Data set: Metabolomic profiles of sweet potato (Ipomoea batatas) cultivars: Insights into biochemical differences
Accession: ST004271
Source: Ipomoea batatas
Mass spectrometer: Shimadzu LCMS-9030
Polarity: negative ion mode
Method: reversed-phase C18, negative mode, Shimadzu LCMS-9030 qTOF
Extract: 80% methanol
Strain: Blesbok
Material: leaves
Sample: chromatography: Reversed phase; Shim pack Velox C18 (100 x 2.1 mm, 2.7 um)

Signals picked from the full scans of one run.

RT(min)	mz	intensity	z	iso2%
4.05	449.1480	9.5e2	-	-
4.05	331.1226	8.8e2	-	-
4.06	681.2206	2.9e3	1	24
4.06	835.2058	2.8e3	1	-
4.06	707.2004	2.7e3	-	-
4.06	451.1624	2.7e3	-	-
4.06	409.2078	1.5e3	-	-
4.06	397.1510	1.4e3	-	-
4.06	869.2082	1.3e3	-	-
4.06	352.9995	1.2e3	-	-
4.06	629.1914	1.1e3	-	-
4.06	595.2051	1.1e3	-	-
4.06	804.2281	1.1e3	-	-
4.06	609.1273	1.0e3	-	-
4.06	687.1157	9.1e2	-	-
4.06	432.1410	8.8e2	-	-
4.06	706.1502	8.3e2	-	-
4.06	609.2207	1.9e3	-	-
4.06	520.2409	1.6e3	-	-
4.06	193.1482	1.6e3	-	-
4.06	849.2673	1.4e3	1	-
4.06	871.2100	1.2e3	-	-
4.06	821.3263	9.5e2	-	-
4.06	563.3087	8.4e2	-	-
4.07	652.2170	2.5e3	1	-
4.07	457.2454	2.4e3	-	-
4.07	819.3145	1.6e3	1	-
4.07	477.2340	1.4e3	-	-
4.07	539.2254	1.2e3	-	-
4.07	829.2987	1.1e3	-	-
4.07	695.2000	1.0e3	-	-
4.07	903.4485	9.1e2	-	-
4.07	837.2804	9.0e2	-	-
4.07	496.1556	8.9e2	-	-
4.07	623.2360	2.4e3	1	-
4.07	803.2242	2.2e3	-	-
4.07	501.2351	1.9e3	1	-
4.07	319.0696	1.5e3	-	-
4.07	708.2027	1.4e3	-	-
4.07	765.2624	9.8e2	-	-
4.07	599.2143	8.8e2	-	-
4.07	515.2304	1.7e3	-	-
4.07	695.2924	1.4e3	-	-
4.07	431.1915	1.3e3	-	-
4.07	452.1400	1.3e3	-	-
4.07	338.0729	1.2e3	-	-
4.07	659.2579	9.7e2	-	-
4.07	469.2191	9.6e2	-	-
4.07	681.3147	9.5e2	-	-
4.07	523.1828	9.4e2	-	-
4.07	445.1877	8.3e2	-	-
4.07	459.1304	8.3e2	-	-
4.08	710.1815	2.0e3	-	-
4.08	475.2559	1.7e3	-	-
4.08	385.1518	1.2e3	-	-
4.08	537.2083	1.2e3	-	-
4.08	786.2289	1.2e3	-	-
4.08	603.2125	9.8e2	-	-
4.08	583.2053	8.2e2	-	-
4.08	413.1132	2.5e3	1	-
4.08	229.1448	1.9e3	-	-
4.08	610.2188	1.6e3	-	-
4.08	741.2445	1.6e3	-	-
4.08	587.2353	1.2e3	-	-
4.08	548.2418	1.2e3	-	-
4.08	469.1726	1.1e3	-	-
4.08	516.2250	1.1e3	-	-
4.08	946.2560	1.0e3	-	-
4.08	634.2232	9.4e2	-	-
4.08	437.1462	1.7e3	-	-
4.08	501.1398	1.5e3	-	-
4.08	608.2264	9.2e2	-	-
4.08	458.2477	8.7e2	-	-
4.09	377.1821	2.4e3	-	-
4.09	779.3173	1.6e3	1	-
4.09	599.1781	1.2e3	-	-
4.09	661.1582	1.1e3	-	-
4.09	543.2458	1.0e3	-	-
4.09	839.1872	9.3e2	-	-
4.09	639.1768	8.3e2	-	-
4.09	589.2441	2.4e3	-	-
4.09	738.1772	1.8e3	-	-
4.09	903.3319	1.2e3	-	-
4.09	389.1818	1.1e3	-	-
4.09	697.2151	1.0e3	-	-
4.09	571.1711	8.3e2	-	-
4.10	289.0741	2.8e3	-	-
4.10	793.3648	1.8e3	-	-
4.10	769.3353	1.6e3	1	-
4.10	480.2539	1.3e3	-	-
4.10	433.2450	1.3e3	-	-
4.10	721.2366	9.8e2	-	-
4.10	913.3698	9.6e2	-	-
4.10	537.2148	9.2e2	-	-
4.10	417.2135	2.8e3	1	-
4.10	945.2525	1.9e3	-	-
4.10	520.1917	1.3e3	-	-
4.10	625.1583	1.2e3	-	-
4.10	789.2439	1.0e3	-	-
4.10	548.2213	9.9e2	-	-
4.10	809.3649	9.0e2	-	-
4.10	555.2099	8.6e2	-	-
4.10	801.3398	3.1e3	1	-
4.10	545.2617	2.1e3	-	-
4.10	593.2640	1.2e3	-	-
4.10	565.1939	9.1e2	-	-
4.10	961.2457	9.1e2	-	-
4.10	651.2311	9.1e2	-	-
4.10	855.3316	8.4e2	-	-
4.11	971.3973	1.2e3	-	-
4.11	999.2968	1.2e3	-	-
4.11	997.2829	1.0e3	-	-
4.11	662.2006	9.8e2	-	-
4.11	867.3144	9.7e2	-	-
4.11	249.0617	9.3e2	-	-
4.11	288.0995	8.4e2	-	-
4.11	967.2720	2.8e3	1	-
4.11	633.2196	2.4e3	-	-
4.11	809.3069	1.7e3	-	-
4.11	763.2760	1.4e3	-	-
4.11	879.3677	1.3e3	-	-
4.11	847.3072	1.3e3	-	-
4.11	579.1544	1.2e3	-	-
4.11	827.2268	1.2e3	-	-
4.11	735.2767	1.1e3	-	-
4.11	457.2086	1.0e3	-	-
4.11	813.2293	8.7e2	-	-
4.11	661.1970	1.3e3	-	-
4.12	897.2521	2.2e3	1	-
4.12	925.3548	1.8e3	1	-
4.12	357.0999	1.6e3	-	-
4.12	983.2671	1.5e3	-	-
4.12	767.2146	1.3e3	-	-
4.12	839.3502	1.3e3	-	-
4.12	557.1738	1.2e3	-	-
4.12	753.2098	1.1e3	-	-
4.12	985.2720	1.0e3	-	-
4.12	498.2103	1.0e3	-	-
4.12	605.1797	2.3e3	-	-
4.12	567.1190	1.9e3	-	-
4.12	396.1223	1.8e3	-	-
4.12	835.2520	1.6e3	-	-
4.12	819.2535	1.3e3	1	-
4.12	592.2510	1.2e3	-	-
4.12	810.3110	1.0e3	-	-
4.12	883.2503	9.6e2	1	-
4.12	555.1505	9.2e2	-	-
4.13	314.9713	2.3e3	-	-
4.13	629.1285	1.2e3	-	-
4.13	809.2553	1.1e3	-	-
4.13	923.3425	1.0e3	-	-
4.13	969.2769	9.8e2	-	-
4.13	395.2765	9.4e2	-	-
4.13	933.1187	1.4e3	-	-
4.13	976.2300	1.2e3	-	-
4.13	907.2352	9.6e2	-	-
4.13	395.3407	9.1e2	-	-
4.13	497.2071	2.8e3	-	-
4.13	593.1308	2.7e3	1	24
4.13	949.1500	1.6e3	1	-
4.13	475.1558	1.5e3	-	-
4.13	685.0894	1.2e3	-	-
4.13	395.5737	1.2e3	-	-
4.13	859.1051	1.1e3	-	-
4.13	413.2190	1.0e3	-	-
4.13	300.0280	9.9e2	-	-
4.13	559.1818	9.6e2	-	-
4.13	290.2104	8.6e2	-	-
4.14	316.0546	3.1e3	-	-
4.14	707.1104	2.6e3	1	-
4.14	823.5578	1.8e3	1	-
4.14	955.4028	1.4e3	1	-
4.14	747.3277	1.1e3	-	-
4.14	647.1838	1.0e3	-	-
4.14	601.2134	8.5e2	-	-
4.14	788.2911	2.2e3	-	-
4.14	805.4043	1.6e3	-	-
4.14	413.1470	1.5e3	-	-
4.14	396.4060	1.0e3	-	-
4.14	836.2557	9.6e2	-	-
4.14	663.2113	8.7e2	-	-
4.14	373.1870	2.7e3	1	-
4.14	975.2265	2.2e3	-	-
4.14	396.1306	2.0e3	1	-
4.14	411.1666	1.8e3	-	-
4.14	553.1351	1.0e3	-	-
4.14	899.2541	9.0e2	-	-
4.14	593.2755	8.4e2	-	-
4.14	417.9931	8.2e2	-	-
4.15	893.3294	3.0e3	1	37
4.15	893.1839	2.8e3	1	33
4.15	267.1886	1.6e3	-	-
4.15	395.6296	1.5e3	-	-
4.15	735.2706	1.4e3	-	-
4.15	589.2312	1.1e3	-	-
4.15	939.2968	9.5e2	-	-
4.15	536.1844	8.6e2	-	-
4.15	271.0242	8.5e2	-	-
4.16	999.2271	1.6e3	-	-
4.16	392.9931	1.3e3	-	-
4.16	682.2815	1.3e3	-	-
4.16	789.2949	1.0e3	-	-
4.16	593.2656	9.7e2	-	-
4.16	396.3598	9.4e2	2	-
4.16	711.2314	8.4e2	-	-
4.16	416.9905	3.1e3	-	-
4.16	415.1983	1.9e3	-	-
4.16	535.1833	2.2e3	-	-
4.16	643.2058	1.6e3	-	-
4.16	459.1871	1.1e3	-	-
4.16	395.4251	9.4e2	-	-
4.17	462.9958	2.0e3	1	-
4.17	579.2833	1.3e3	-	-
4.17	333.1089	1.1e3	-	-
4.17	395.2234	1.1e3	-	-
4.17	708.3071	8.6e2	-	-
4.17	567.2097	1.2e3	-	-
4.17	313.0358	9.9e2	-	-
4.17	289.2170	2.6e3	-	-
4.17	536.2548	1.4e3	2	-
4.17	537.2541	1.3e3	-	-
4.18	739.2302	2.9e3	-	-
4.18	515.2449	2.5e3	-	-
4.18	596.3097	1.4e3	-	-
4.18	386.1285	9.2e2	-	-
4.19	725.3449	2.5e3	1	-
4.19	364.1773	1.7e3	-	-
4.19	454.1808	1.5e3	-	-
4.19	589.2306	1.2e3	-	-
4.19	724.3629	1.2e3	-	-
4.19	799.2859	1.8e3	1	-
4.19	905.1824	1.1e3	1	-
4.19	317.0698	1.1e3	-	-
4.19	537.1991	9.7e2	-	-
4.19	551.2184	8.9e2	-	-
4.19	640.3498	8.5e2	2	-
4.19	835.3436	2.9e3	1	-
4.19	775.4739	1.9e3	1	-
4.19	887.4519	1.5e3	1	-
4.19	725.2407	8.1e2	-	-
4.20	721.2203	1.9e3	1	-
4.20	418.1908	1.8e3	-	-
4.20	724.6430	1.2e3	-	-
4.20	596.8122	1.2e3	-	-
4.20	677.3347	1.1e3	-	-
4.20	533.2045	1.1e3	-	-
4.20	791.4918	1.9e3	1	-
4.20	553.1946	1.5e3	-	-
4.20	953.3860	1.4e3	1	-
4.20	711.3968	1.1e3	-	-
4.20	677.2547	8.3e2	-	-
4.21	724.6589	1.8e3	-	-
4.21	895.2690	1.2e3	-	-
4.21	581.2570	1.2e3	-	-
4.21	637.2893	1.0e3	-	-
4.21	531.2392	9.1e2	-	-
4.21	740.4937	2.1e3	-	-
4.21	989.6244	1.6e3	1	-
4.21	432.2038	1.3e3	-	-
4.21	389.2557	1.1e3	-	-
4.21	625.1904	1.1e3	-	-
4.21	436.2336	8.7e2	-	-
4.21	462.2434	2.0e3	-	-
4.21	398.1320	1.5e3	-	-
4.21	740.2339	1.3e3	1	-
4.21	724.6261	1.3e3	-	-
4.21	677.2894	9.7e2	-	-
4.22	423.1682	2.5e3	1	-
4.22	605.2193	1.9e3	-	-
4.22	330.1351	1.7e3	-	-
4.22	761.2468	1.1e3	-	-
4.22	713.2450	1.1e3	-	-
4.22	525.2351	9.6e2	-	-
4.22	627.2695	9.0e2	-	-
4.22	649.1597	8.8e2	-	-
4.22	649.3085	8.4e2	-	-
4.22	737.2151	2.0e3	-	-
4.22	531.1159	1.3e3	-	-
4.22	741.4972	9.2e2	-	-
4.23	576.2488	3.0e3	-	-
4.23	467.2138	2.7e3	1	-
4.23	621.2885	2.7e3	-	-
4.23	466.1812	2.2e3	-	-
4.23	275.1137	1.7e3	-	-
4.23	319.1671	1.4e3	-	-
4.23	659.2707	1.2e3	-	-
4.23	507.1882	1.1e3	-	-
4.23	687.2623	1.0e3	-	-
4.23	733.2855	1.0e3	-	-
4.23	596.2791	8.3e2	-	-
4.23	609.3140	1.3e3	-	-
4.23	749.2683	1.1e3	-	-
4.23	417.0659	8.7e2	-	-
4.23	373.2600	8.5e2	-	-
4.23	569.2250	2.7e3	-	-
4.23	751.2836	1.9e3	1	-
4.23	707.2940	1.1e3	-	-
4.23	520.1847	1.0e3	-	-
4.23	300.1821	1.0e3	-	-
4.23	313.1167	9.7e2	-	-
4.23	659.2371	9.3e2	-	-
4.23	711.2863	8.4e2	-	-
4.24	513.2026	2.7e3	-	-
4.24	591.2080	1.6e3	-	-
4.24	667.2854	1.5e3	-	-
4.24	335.1175	1.3e3	-	-
4.24	761.2603	1.2e3	-	-
4.24	746.2769	1.5e3	-	-
4.24	441.1692	1.5e3	-	-
4.24	563.3082	1.3e3	-	-
4.24	459.2607	1.2e3	-	-
4.24	518.1321	8.8e2	-	-
4.24	551.2132	8.8e2	-	-
4.24	661.2524	2.1e3	-	-
4.24	769.2417	1.9e3	1	-
4.24	701.2826	1.6e3	-	-
4.24	507.2735	1.2e3	-	-
4.24	709.1762	8.7e2	-	-
4.25	455.1603	3.1e3	-	-
4.25	557.2615	1.3e3	-	-
4.25	421.2074	1.1e3	-	-
4.25	595.2051	1.3e3	-	-
4.25	797.2805	9.8e2	-	-
4.25	647.2028	9.0e2	-	-
4.26	745.2736	3.1e3	-	-
4.26	515.2516	2.5e3	-	-
4.26	595.2774	1.6e3	-	-
4.26	738.2187	9.7e2	-	-
4.26	685.2505	9.6e2	-	-
4.26	477.2333	9.4e2	-	-
4.26	523.2205	9.1e2	-	-
4.26	547.2212	1.5e3	-	-
4.26	771.2508	1.0e3	-	-
4.26	519.2448	9.2e2	-	-
4.26	456.1634	8.4e2	-	-
4.26	896.1450	1.7e3	1	-
4.26	511.2562	1.5e3	-	-
4.26	673.2526	1.4e3	-	-
4.26	545.2973	1.4e3	-	-
4.26	623.3299	1.2e3	-	-
4.26	727.2517	1.0e3	-	-
4.27	620.2449	2.8e3	1	-
4.27	291.0910	1.0e3	-	-
4.27	473.2309	3.2e3	1	-
4.27	533.2403	1.8e3	-	-
4.27	298.9867	1.6e3	-	-
4.27	400.9952	1.4e3	-	-
4.27	775.2849	1.4e3	-	-
4.27	507.2464	9.5e2	-	-
4.27	618.2662	9.3e2	-	-
4.27	895.1411	3.2e3	-	-
4.27	581.2162	1.9e3	-	-
4.27	603.2930	1.4e3	-	-
4.27	516.2510	1.2e3	-	-
4.27	781.0177	1.2e3	1	-
4.27	393.1230	8.9e2	-	-
4.28	783.2573	2.9e3	-	-
4.28	751.2332	2.4e3	-	-
4.28	457.1757	1.7e3	-	-
4.28	495.1980	1.6e3	-	-
4.28	805.3315	1.1e3	-	-
4.28	583.2086	1.0e3	-	-
4.28	547.3133	1.8e3	1	-
4.28	549.3278	1.1e3	-	-
4.28	469.1403	9.8e2	-	-
4.28	953.1843	9.5e2	1	-
4.28	751.2305	2.4e3	1	-
4.28	448.0039	1.0e3	-	-
4.28	757.2383	9.8e2	-	-
4.29	298.9904	2.4e3	-	-
4.29	382.0145	1.6e3	-	-
4.29	784.2609	1.3e3	1	-
4.29	561.2814	1.1e3	-	-
4.30	589.1939	3.0e3	1	-
4.30	469.1759	2.5e3	-	-
4.30	530.1769	1.9e3	-	-
4.30	641.2452	1.3e3	-	-
4.30	959.2312	1.2e3	-	-
4.30	617.2636	1.9e3	-	-
4.30	525.2332	9.9e2	-	-
4.30	409.1181	3.0e3	1	-
4.30	160.0798	1.2e3	-	-
4.30	649.2170	1.0e3	-	-
4.31	505.2297	2.3e3	-	-
4.31	775.2282	1.5e3	1	-
4.31	545.2036	1.4e3	-	-
4.31	441.1614	9.1e2	-	-
4.31	601.1923	8.3e2	-	-
4.31	756.2504	1.8e3	-	-
4.31	770.3050	1.7e3	-	-
4.31	531.2257	9.9e2	-	-
4.31	537.3298	9.0e2	-	-
4.31	641.3412	8.1e2	2	-
4.32	903.6674	1.3e3	1	-
4.32	597.2212	1.2e3	1	-
4.32	327.0880	9.2e2	-	-
4.32	657.2571	8.2e2	-	-
4.32	711.3604	2.7e3	1	-
4.32	385.0269	1.5e3	-	-
4.32	536.3174	1.1e3	-	-
